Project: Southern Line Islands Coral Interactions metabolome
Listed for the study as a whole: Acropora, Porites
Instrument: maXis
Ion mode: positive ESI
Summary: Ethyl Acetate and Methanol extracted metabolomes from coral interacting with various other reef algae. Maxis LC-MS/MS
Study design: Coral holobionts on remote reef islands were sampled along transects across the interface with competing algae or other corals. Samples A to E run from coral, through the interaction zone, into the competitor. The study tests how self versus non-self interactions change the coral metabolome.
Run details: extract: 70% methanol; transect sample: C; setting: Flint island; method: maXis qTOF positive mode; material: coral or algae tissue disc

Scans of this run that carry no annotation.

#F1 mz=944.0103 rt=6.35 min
      m/z Abundance
  844.603        61
  840.074        65
  829.608        63
  800.663        67
  773.090        76
  765.334       100
  720.861        70
  708.268        67
  671.392        87
  657.275        96
  656.433        74
  650.470        91
  618.869        76
  582.403        63
  544.356        74
  512.322        96
  370.883        78
  369.198        59
  337.170        76
  337.130        85
  253.954        72
  135.046        70

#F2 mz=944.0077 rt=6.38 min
      m/z Abundance
  943.997       100
  921.574        32
  833.000        26
  804.097        25
  759.279        35
  695.791        28
  694.128        31
  627.644        32
  580.253        28
  577.366        32
  569.867        34
  561.300        35
  556.867        27
  445.258        32
  430.915        30
  391.315        31
  391.161        29
  381.184        30
  337.276        37
  301.190        27
  279.150        28
  265.174        30

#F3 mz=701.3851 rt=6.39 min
      m/z Abundance
  699.492        54
  699.435        61
  698.451        65
  617.370        73
  590.519        57
  556.421        59
  525.228        54
  510.967        74
  448.211        73
  438.130        68
  437.195       100
  435.177        97
  423.900        55
  423.134        51
  392.313        55
  337.284        66
  303.120        61
  287.181        53
  279.170        55
  279.054        57
  199.187        54
  175.119        50

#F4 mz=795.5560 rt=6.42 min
      m/z Abundance
  792.614        66
  768.289        49
  695.414        51
  673.865        70
  665.752        59
  661.062        69
  645.182        87
  571.789        75
  558.974        51
  556.464       100
  545.183        62
  525.288        54
  522.518        52
  507.276        66
  447.335        48
  437.193        46
  407.250        51
  371.869        44
  347.322        72
  345.022        51
  227.057        51
  104.106        77

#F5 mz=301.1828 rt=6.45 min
      m/z Abundance
  298.107        43
  294.855        46
  282.282        50
  279.086       100
  267.088        90
  253.042        55
  227.020        44
  224.026        41
  220.002        45
  215.029        45
  189.064        47
  187.087        42
  186.128        41
  185.932        53
  176.143        45
  171.048        49
  164.988        41
  154.957        44
  137.101        41
  135.046        53
  111.041        41
   91.053        94

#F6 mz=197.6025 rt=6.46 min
      m/z Abundance
  190.055        15
  177.087        18
  176.994        16
  176.968        15
  176.156        18
  175.153        15
  174.979        15
  172.093        14
  165.086        48
  159.072        17
  156.966        25
  156.082       100
  147.074        45
  138.963        15
  138.948        14
  138.072        21
  135.055        15
  116.143        15
  115.956        15
  114.954        15
  106.991        27
   85.946        15

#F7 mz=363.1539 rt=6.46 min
      m/z Abundance
  354.169        40
  353.169        70
  336.192        40
  335.151       100
  327.664        49
  319.192        41
  317.148        60
  300.881        37
  279.157        41
  257.884        42
  252.919        46
  250.147        42
  235.046        36
  196.090        43
  193.122        44
  181.058        36
  179.103        36
  161.046        45
  148.125        39
  139.112        40
  138.920        46
   93.072        37

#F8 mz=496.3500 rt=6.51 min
      m/z Abundance
  486.198        12
  481.359        15
  480.372        15
  479.332        10
  467.187        11
  322.186        13
  314.277        10
  313.286        10
  308.117        11
  295.042        13
  264.979        13
  236.149        45
  185.081        11
  184.074       100
  184.012        17
  163.020        10
  139.074        10
  130.885        12
  125.003        18
  120.088        10
  105.110        10
  104.107        35

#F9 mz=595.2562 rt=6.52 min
      m/z Abundance
  580.272        68
  556.792        93
  551.512        89
  547.206        81
  535.283        70
  499.773        68
  416.239        70
  406.198        82
  391.208        67
  351.100        74
  345.910        70
  320.255        72
  318.154        74
  310.963       100
  290.177        72
  287.194        67
  282.978        70
  268.956        75
  179.105        67
  142.998        89
  135.124        97
   98.984        67

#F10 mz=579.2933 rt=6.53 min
      m/z Abundance
  576.366        19
  564.402        20
  511.368        17
  432.052        18
  413.236        16
  408.089        20
  406.262        18
  381.083        18
  380.131        19
  353.268       100
  341.066        22
  334.286        18
  313.101        17
  304.279        18
  279.163        16
  249.115        18
  248.999        16
  203.124        18
  151.043        16
  150.012        18
  146.981        21
  104.088        17

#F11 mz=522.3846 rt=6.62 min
      m/z Abundance
  504.367        25
  467.363        27
  460.227        28
  453.230        25
  435.225        26
  433.289        77
  395.483        35
  392.315        25
  390.102        28
  360.051        25
  337.280        25
  328.099        28
  314.274        24
  236.150       100
  219.152        33
  203.189        28
  184.078        68
  181.092        33
  144.097        24
  133.121        24
  124.998        26
  123.119        29

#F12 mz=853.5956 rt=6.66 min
      m/z Abundance
  853.587       100
  850.041        51
  849.502        33
  769.623        28
  720.107        26
  698.181        27
  695.596        35
  684.694        29
  651.185        40
  649.404        34
  610.770        35
  577.776        34
  538.783        26
  492.683        42
  455.219        29
  454.884        41
  430.840        28
  394.209        27
  325.117        26
  307.153        35
  273.193        27
  140.043        37

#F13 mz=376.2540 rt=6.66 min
      m/z Abundance
  374.209        29
  319.198        25
  317.213        38
  309.179        41
  288.931        43
  286.126        46
  263.171        30
  263.128        47
  261.153        29
  258.910        58
  249.190       100
  244.911        34
  231.952        58
  230.896        35
  211.144        26
  207.066        63
  203.913        32
  164.086        32
  163.149        51
  143.071        34
  137.096        35
   46.056        31

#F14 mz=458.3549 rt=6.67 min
      m/z Abundance
  419.249        35
  417.258        35
  402.288        32
  400.326        35
  376.179        40
  350.158        32
  346.209        35
  342.259        94
  332.164        37
  287.191        35
  286.203        56
  278.867        37
  274.860        32
  234.094        32
  231.995        41
  231.135        52
  230.136        35
  227.074        49
  177.991        32
  174.077       100
  162.144        32
  102.051        29

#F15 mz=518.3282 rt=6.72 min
      m/z Abundance
  515.365        31
  515.308        77
  504.375        39
  473.306        35
  461.179        35
  460.248        51
  459.249       100
  433.294        43
  399.713        33
  338.040        29
  301.203        29
  291.198        30
  269.207        30
  267.008        32
  263.243        63
  236.150        79
  200.129        31
  184.074        64
  146.980        42
  135.120        41
  133.059        30
  114.135        30

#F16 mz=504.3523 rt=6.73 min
      m/z Abundance
  495.249        15
  447.321        15
  447.145        14
  446.271        37
  445.264       100
  445.190        14
  433.194        23
  404.863        15
  401.231        21
  375.045        15
  303.973        14
  294.926        17
  258.276        14
  257.260        16
  235.130        17
  231.907        15
  195.006        14
  191.154        15
  188.136        14
  146.981        15
  104.120        17
  104.107        15

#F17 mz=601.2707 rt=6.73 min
      m/z Abundance
  601.263       100
  555.365        14
  520.744        14
  470.898        12
  448.109        13
  388.245        13
  335.199        12
  334.205        13
  331.152        13
  331.116        15
  319.226        16
  317.132        13
  284.096        12
  283.148        13
  258.283        16
  251.152        14
  249.109        12
  245.117        15
  197.113        14
  197.080        14
  140.961        16
  109.105        14

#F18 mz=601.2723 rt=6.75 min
      m/z Abundance
  601.267       100
  599.418        24
  511.206        34
  430.234        27
  419.058        24
  416.735        37
  413.288        22
  413.034        28
  378.256        23
  338.260        25
  335.185        28
  323.240        34
  305.174        30
  303.998        24
  291.148        27
  288.992        29
  256.272        24
  198.076        25
  193.072        22
  179.996        31
  158.999        27
  128.111        22

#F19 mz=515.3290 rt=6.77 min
      m/z Abundance
  400.084        75
  387.148        77
  381.864        98
  379.228        79
  367.205        98
  361.979        83
  354.266        87
  294.963        75
  279.166        81
  277.132        77
  266.140        87
  263.249        88
  251.121        77
  245.962        81
  235.030        71
  214.081        75
  203.062        79
  195.107        87
  175.079       100
  156.960        94
  146.976        83
  140.142        79

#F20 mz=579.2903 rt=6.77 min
      m/z Abundance
  544.323        32
  515.328        19
  506.214        20
  475.262        19
  389.278        19
  371.270        20
  362.669        26
  355.259        20
  354.263        25
  353.269       100
  345.225        20
  311.248        19
  309.092        19
  298.103        21
  293.253        20
  254.046        18
  246.162        18
  230.999        26
  165.051        19
  158.997        22
  127.076        19
  115.038        19

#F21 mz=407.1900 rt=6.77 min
      m/z Abundance
  360.856        35
  359.156        33
  349.238        33
  347.243        63
  344.922        36
  333.159        33
  297.255        43
  293.175       100
  287.930        33
  283.168        33
  280.015        48
  257.024        39
  248.161        40
  235.055        42
  209.010        43
  192.114        37
  167.054        40
  159.090        37
  136.077        32
  133.064        44
  109.104        33
  103.055        41

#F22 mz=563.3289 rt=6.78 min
      m/z Abundance
  563.321        34
  561.475        25
  561.379        27
  561.363        24
  475.514        24
  449.210        30
  419.099        26
  411.174        29
  405.416        24
  401.295        24
  393.159        24
  377.184        31
  365.144        27
  361.147        23
  293.169       100
  290.143        30
  289.235        22
  264.189        26
  249.181        25
  230.966        27
  229.085        28
  221.189        27

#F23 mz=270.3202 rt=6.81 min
      m/z Abundance
  268.216        26
  261.981        30
  223.023        41
  210.131        42
  201.073        57
  195.084        50
  171.107       100
  159.077        20
  147.051        46
  138.964        32
  131.088        36
  125.088        37
  123.039        52
  116.933        42
  116.022        39
  113.017        44
  109.101        50
  107.051        50
   98.990        38
   98.975        32

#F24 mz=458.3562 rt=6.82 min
      m/z Abundance
  408.170         8
  406.334         6
  381.930         8
  346.261         6
  344.265        12
  343.265         9
  342.262       100
  287.204         9
  286.200        54
  233.146         6
  231.143         7
  230.140        37
  228.194         7
  207.035         7
  196.072         8
  181.063         8
  174.079         9
  172.132         7
  158.122         6
  134.106         6
  124.035         8
  116.067         9

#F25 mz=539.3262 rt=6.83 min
      m/z Abundance
  539.322        78
  537.335       100
  537.108        38
  497.222        34
  480.479        27
  430.804        28
  377.277        28
  332.992        27
  296.154        39
  293.173        49
  269.228        30
  267.203        38
  265.112        30
  258.309        38
  189.159        46
  182.093        27
  177.044        38
  171.120        31
  154.101        28
  130.046        30
  127.047        29
  123.077        34

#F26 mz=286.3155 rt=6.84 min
      m/z Abundance
  284.338        31
  241.080        24
  240.175        14
  200.887        39
  196.934        38
  196.125        48
  191.074        20
  185.118        37
  184.112        26
  175.079        38
  175.024        17
  167.976        25
  149.016        27
  140.142        21
  138.029        42
  131.003       100
  124.994        27
  123.077        30
  121.973        38
  112.992        21
  109.099        27
   96.019        28

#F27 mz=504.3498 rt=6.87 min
      m/z Abundance
  501.331        30
  497.168        27
  488.447        25
  477.869        30
  460.154        23
  446.291        38
  446.261        45
  445.266       100
  435.226        44
  397.167        28
  391.251        29
  342.928        24
  315.178        28
  313.276        28
  293.164        23
  278.213        27
  269.043        28
  236.148        29
  195.007        45
  194.013        25
  105.112        30
  104.109        28

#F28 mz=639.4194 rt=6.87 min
      m/z Abundance
  636.249        96
  607.327        84
  595.253        73
  553.584        78
  531.243        78
  515.335        87
  490.181        76
  413.268        78
  400.167        91
  396.053        75
  391.243        71
  376.240        73
  350.198        75
  344.198       100
  339.183        84
  335.214        71
  273.157        76
  251.117        75
  243.285        85
  241.101        87
  198.973        84
  133.087        82

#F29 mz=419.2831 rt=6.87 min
      m/z Abundance
  417.305        56
  417.268        60
  413.798        61
  354.865        66
  340.192        56
  329.868        93
  293.192        55
  293.151        75
  292.170        65
  291.222        99
  288.836        75
  278.160        62
  218.151        59
  205.192        55
  205.063        59
  166.001        74
  164.995        61
  155.066        61
  140.142       100
  137.056        56
  135.053        61
  109.066        55

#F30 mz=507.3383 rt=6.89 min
      m/z Abundance
  460.180        43
  455.156        47
  446.271        44
  445.293        64
  443.311        42
  397.806        48
  378.244        54
  347.051        42
  344.841        45
  325.028        53
  323.143        42
  316.916        50
  315.196        45
  313.270        53
  293.166       100
  291.117        46
  235.140        44
  233.222        48
  200.092        43
  176.996        52
  173.026        44
  105.112        48

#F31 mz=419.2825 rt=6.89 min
      m/z Abundance
  415.192        46
  385.267        56
  346.213        45
  338.180        54
  337.229        65
  332.280        45
  321.150       100
  307.157        42
  303.196        53
  294.133        52
  293.141        42
  285.110        44
  221.060        41
  217.129        44
  152.048        56
  151.085        42
  146.984        79
  135.053        55
  133.101        62
  123.119        46
  111.010        42
   98.032        53

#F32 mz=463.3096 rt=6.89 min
      m/z Abundance
  463.305       100
  421.200        14
  419.179        19
  406.262        13
  405.226        20
  385.146        13
  383.094        13
  366.145        19
  335.171        14
  300.075        13
  294.140        14
  290.018        17
  263.879        15
  243.124        15
  224.115        13
  219.037        14
  208.147        18
  168.082        14
  156.072        14
  125.061        14
  121.898        14
  107.047        13

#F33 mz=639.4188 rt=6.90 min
      m/z Abundance
  637.327        96
  587.375        57
  501.376        51
  499.742        52
  492.313        51
  481.125        58
  474.269        51
  462.797        63
  434.293        54
  419.315        58
  388.332        56
  375.296        65
  372.218        56
  369.153        52
  366.157        58
  347.140        49
  320.227        68
  313.210        56
  293.170       100
  287.316        60
  251.130        75
  135.007        57

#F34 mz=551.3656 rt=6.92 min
      m/z Abundance
  549.283        78
  548.396       100
  517.275       100
  476.209        67
  416.227        64
  332.948        72
  315.210        77
  313.323        87
  302.165        65
  293.209        67
  293.164        77
  279.153        67
  279.130        70
  266.017        67
  263.116        65
  253.115        65
  237.110        67
  234.156        72
  220.929        71
  193.088        68
  191.047        65
  159.080        67

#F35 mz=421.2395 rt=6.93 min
      m/z Abundance
  419.276       100
  401.104        28
  364.890        30
  321.151        44
  320.038        29
  316.081        40
  284.103        33
  266.072        31
  265.080        27
  264.170        26
  254.072        31
  251.089        29
  227.110        29
  218.940        32
  195.984        33
  171.066        29
  146.978        75
  140.142        39
  130.008        30
  125.099        29
  125.025        31
   71.906        25

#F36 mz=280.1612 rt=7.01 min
      m/z Abundance
  225.132        34
  224.127        36
  213.927        45
  201.079        33
  195.944        30
  176.899        32
  173.928        38
  168.028        98
  167.018        36
  161.049        30
  159.117        32
  153.110        36
  152.126        34
  146.041        35
  136.117        39
  133.037       100
  131.000        31
  127.101        42
  118.930        33
  112.990        35
  105.065        31
   98.011        30

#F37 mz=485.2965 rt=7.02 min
      m/z Abundance
  477.204        22
  457.226        21
  437.192        20
  433.211        20
  401.167        33
  395.261        20
  390.213        18
  389.843        21
  379.879        19
  355.154        24
  352.922        19
  341.309        18
  315.193        20
  313.275       100
  295.678        21
  293.172        27
  237.223        20
  233.121        20
  216.057        20
  113.060        18
  107.969        18
   75.016        18

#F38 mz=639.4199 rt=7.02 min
      m/z Abundance
  637.383        79
  626.095        77
  621.372        70
  554.760        74
  551.250        75
  519.333        81
  510.783        93
  464.893        74
  411.817        70
  405.224        84
  395.345       100
  371.174        91
  366.134        88
  352.175        70
  351.231        79
  251.124        74
  212.109        79
  195.135        77
  194.118        72
  180.076        88
  151.077        72
  117.095        74

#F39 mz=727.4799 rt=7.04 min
      m/z Abundance
  724.424        73
  724.157        73
  691.744        81
  685.034        77
  642.823        87
  636.245        85
  586.787        71
  526.195        77
  516.317        73
  476.187        71
  461.804        79
  440.266       100
  417.230        77
  402.288        75
  391.275        71
  359.172        79
  310.322        69
  291.239        75
  289.181        81
  245.136        89
  235.146        77
  156.039        85

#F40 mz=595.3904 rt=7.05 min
      m/z Abundance
  593.395        79
  575.143        67
  529.094        69
  387.229        97
  351.219        71
  349.287        65
  344.907        64
  341.114        65
  331.241        62
  323.197        79
  315.200        62
  309.169        74
  307.202        91
  293.141        65
  265.138        65
  255.145        81
  231.138        65
  219.010        64
  185.154        64
  172.137        76
  123.119       100
  105.106        60

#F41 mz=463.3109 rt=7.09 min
      m/z Abundance
  419.243       100
  417.889        81
  409.304        80
  401.235        93
  385.286       100
  361.196        74
  345.085        76
  341.183        80
  337.017        98
  305.022        74
  294.127        91
  272.151        83
  255.056        81
  250.139        89
  238.178        87
  223.150        78
  217.085        89
  216.101        87
  199.105        83
  184.918        74
  181.122        74
  167.003        85

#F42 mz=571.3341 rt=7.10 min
      m/z Abundance
  504.357         5
  365.205         5
  352.212         4
  337.072         5
  335.185         6
  309.141         5
  306.864         5
  303.153         8
  302.141        14
  301.141       100
  297.239         8
  295.169         8
  294.177        13
  293.259        10
  293.171        63
  292.240         4
  292.218         5
  291.229         5
  290.220         4
  275.068         6
  248.212         5
  205.163         5

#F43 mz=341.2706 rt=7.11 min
      m/z Abundance
  339.231        42
  311.325        34
  305.238        30
  297.145        37
  297.069        39
  282.151        32
  279.143        39
  278.196        34
  238.888        39
  229.091        30
  197.018        51
  170.917        29
  167.016        32
  153.058       100
  153.028        45
  151.109        36
  145.064        31
  137.105        39
  135.083        35
  133.101        30
  109.104        35
  100.968        34

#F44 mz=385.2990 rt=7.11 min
      m/z Abundance
  385.295       100
  328.020        22
  324.327        48
  297.286        21
  286.106        18
  282.161        21
  281.997        19
  266.186        18
  221.033        20
  190.967        25
  184.110        25
  179.036        19
  176.107        20
  169.085        19
  156.069        21
  149.095        20
  137.066        20
  135.078        22
  114.086        22
  111.041        18
  110.106        24
  109.062        19

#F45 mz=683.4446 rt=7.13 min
      m/z Abundance
  681.442        67
  639.129        61
  549.183        77
  445.341        59
  428.184        61
  406.250        77
  405.166        67
  404.330        73
  380.244       100
  375.246        63
  371.174        73
  367.250        64
  343.216        64
  341.224        63
  329.099        70
  325.157        58
  301.140        70
  284.338        64
  278.176        69
  226.217        61
  140.045        72
  123.039        63

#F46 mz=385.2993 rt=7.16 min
      m/z Abundance
  357.182        56
  355.222        52
  342.100        64
  281.058        67
  276.124        76
  271.316        52
  251.057        56
  227.161        64
  216.069        60
  195.118        53
  185.035        49
  176.112        59
  167.108        55
  153.053        49
  150.095        52
  148.114        57
  134.095        68
  125.056        51
  121.100       100
  119.091        49
  109.103        51
   95.089        48

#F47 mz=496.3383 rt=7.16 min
      m/z Abundance
  494.664        48
  494.417        45
  493.279       100
  482.398        57
  477.443        45
  327.220        52
  324.178        40
  323.162        64
  270.316        43
  263.245        45
  259.747        43
  253.064        58
  252.124        45
  251.124        42
  191.063        46
  181.055        40
  167.108        50
  158.977        44
  139.100        52
  134.983        40
  127.081        42
  104.108        41

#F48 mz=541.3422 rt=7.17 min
      m/z Abundance
  442.465        80
  423.253        74
  419.189        76
  377.455        78
  375.262        87
  366.149        81
  361.120       100
  301.146        87
  298.233        81
  273.111        85
  270.318       100
  264.176        94
  235.171        80
  225.084        81
  221.042        85
  220.110        81
  213.113        98
  191.116        81
  166.058        91
  165.090        83
  155.071        80
  104.108        89

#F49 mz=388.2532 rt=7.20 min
      m/z Abundance
  388.251        36
  386.292        33
  385.284        57
  327.188        43
  278.957        36
  276.130        72
  261.106        34
  210.913        51
  207.036        39
  184.091        36
  176.105        40
  167.111       100
  155.099        30
  149.090        44
  148.116        76
  131.088        48
  126.846        41
  125.068        55
  122.065        31
  121.106        59
  111.046        57
   96.017        35

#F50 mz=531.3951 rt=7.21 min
      m/z Abundance
  531.389       100
  474.278        27
  470.333        24
  469.212        29
  464.280        26
  435.207        26
  419.221        26
  419.178        22
  385.885        23
  375.027        27
  365.187        23
  365.145        22
  361.162        24
  339.288        38
  291.239        21
  247.207        26
  207.201        21
  175.114        21
  174.028        22
  147.080        26
  143.143        30
  121.104        22

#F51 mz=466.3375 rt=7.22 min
      m/z Abundance
  464.305        52
  463.304        58
  434.297         8
  392.296         7
  392.197         9
  371.172         7
  363.242         8
  337.160         8
  313.323        12
  312.328        15
  297.090         9
  295.318        16
  294.315       100
  294.126         8
  263.058         7
  220.054         9
  173.076         9
  155.025         7
  133.090        11
  125.130         9
  124.015         9
  111.045         7

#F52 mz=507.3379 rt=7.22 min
      m/z Abundance
  505.332        97
  473.541        61
  470.294        61
  449.248        84
  421.236        68
  421.093        75
  384.033        58
  367.213        53
  356.878        57
  349.673        66
  345.218        56
  336.192        57
  305.979        64
  265.180        53
  265.138        56
  236.087        58
  235.095        52
  223.127        61
  181.060        55
  169.010        53
  168.079       100
  107.967        60

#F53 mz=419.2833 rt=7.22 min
      m/z Abundance
  417.186        50
  389.066        49
  341.236        55
  322.278        46
  310.164        49
  310.059        58
  307.110        58
  295.148        53
  293.141       100
  292.133        46
  250.142        48
  249.034        56
  219.895        46
  187.076        56
  171.107        51
  167.106        49
  157.088        51
  147.119        52
  142.085        66
  140.144        46
  127.038        55
  126.029        46

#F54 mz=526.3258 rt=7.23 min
      m/z Abundance
  461.351        13
  415.192        14
  342.312        29
  341.304       100
  338.147        14
  269.080        15
  267.270        18
  242.057        13
  228.143        13
  219.172        13
  197.119        14
  184.076        66
  179.182        15
  173.021        25
  155.009        22
  151.038        15
  144.104        14
  141.126        14
  123.041        13
  111.117        13
  111.041        14
  104.106        22

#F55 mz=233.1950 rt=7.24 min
      m/z Abundance
  218.164        55
  217.159       100
  203.140        24
  201.946        19
  201.123        27
  189.120        18
  175.109        29
  174.143        18
  169.088        19
  167.126        15
  162.104        16
  161.108        19
  159.080        27
  158.102        16
  157.101        31
  145.062        18
  134.099        16
  133.067        25
  131.084        18
  119.084        44
  107.088        20
  105.069        15

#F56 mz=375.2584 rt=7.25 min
      m/z Abundance
  349.197        53
  335.196        53
  311.132        58
  309.137        60
  308.917        63
  307.150       100
  306.174        55
  293.141        51
  275.177        52
  230.080        48
  225.081        66
  222.889        45
  219.172        59
  206.960        56
  195.101        48
  169.049        59
  157.103        62
  155.083        45
  127.038        59
   97.063        67
   95.087        62
   91.055        58

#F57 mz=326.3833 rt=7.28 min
      m/z Abundance
  286.291        44
  284.899        55
  268.196        64
  267.008        53
  265.141        46
  252.144        58
  236.118        43
  223.035        70
  220.119        44
  219.187        46
  189.121        53
  189.025        55
  187.229        55
  186.224       100
  184.064        51
  170.130        66
  169.088        46
  165.067        54
  160.991        48
  153.021        48
  121.098        53
  119.089        59

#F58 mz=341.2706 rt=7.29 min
      m/z Abundance
  329.102        57
  309.099        69
  297.189        59
  281.272        59
  256.090        59
  242.928       100
  241.003        67
  215.093        67
  199.049        87
  178.052        67
  164.959        96
  163.073        72
  161.127        52
  157.070        85
  152.089        80
  135.118        70
  133.062        96
  123.081        74
  111.077        67
  109.101        74
  106.948        70
   99.042        61

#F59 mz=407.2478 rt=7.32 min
      m/z Abundance
  405.272        50
  405.214        35
  405.163        31
  347.231        32
  320.298        30
  294.172        30
  293.173       100
  292.205        31
  278.190        34
  248.946        31
  236.167        37
  235.088        29
  227.104        32
  213.116        47
  206.969        34
  206.048        30
  195.115        32
  182.050        31
  155.126        35
  135.006        36
  105.069        29
   75.951        32

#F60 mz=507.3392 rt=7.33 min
      m/z Abundance
  505.333        83
  455.186        34
  449.229        42
  443.323        38
  413.312        38
  378.894        41
  373.025        36
  295.162        34
  293.308        33
  285.026        42
  276.158        47
  258.126        39
  254.948        34
  252.997        34
  249.156        36
  247.125        41
  242.122        38
  184.069        61
  168.076        59
  167.982        49
  105.116        43
  104.106       100
